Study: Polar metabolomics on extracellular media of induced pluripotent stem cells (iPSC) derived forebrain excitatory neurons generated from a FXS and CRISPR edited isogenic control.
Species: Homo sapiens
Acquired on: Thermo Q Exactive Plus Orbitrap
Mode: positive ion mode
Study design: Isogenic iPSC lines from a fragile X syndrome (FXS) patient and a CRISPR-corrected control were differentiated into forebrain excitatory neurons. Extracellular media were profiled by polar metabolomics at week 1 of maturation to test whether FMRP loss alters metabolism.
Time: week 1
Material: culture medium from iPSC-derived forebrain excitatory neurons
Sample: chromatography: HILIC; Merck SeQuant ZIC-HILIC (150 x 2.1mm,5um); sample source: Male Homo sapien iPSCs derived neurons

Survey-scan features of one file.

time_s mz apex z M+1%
890 74.097 1.3e7 - -
908 123.040 1.1e6 - -
908 136.062 6.2e5 - -
914 74.097 1.5e7 - -
914 72.081 1.3e6 - -
921 123.055 6.5e5 - -
925 114.092 5.6e5 - -
928 111.092 1.0e6 - -
930 113.108 1.3e6 - -
930 132.102 9.0e5 - -
931 74.097 1.6e7 - -
933 123.040 1.1e6 - -
937 132.102 9.1e5 - -
938 74.097 1.6e7 - -
938 100.112 5.2e5 - -
944 136.062 6.7e5 - -
946 123.055 6.7e5 - -
953 123.055 6.9e5 - -
956 132.102 7.1e5 - -
959 114.092 5.5e5 - -
963 111.092 6.5e5 - -
966 114.092 5.7e5 - -
967 131.118 8.0e5 - -
972 123.055 6.9e5 - -
973 74.097 1.5e7 - -
975 88.076 3.8e6 - -
979 123.055 7.2e5 - -
980 114.092 5.4e5 - -
982 136.062 6.1e5 - -
983 131.118 7.4e5 - -
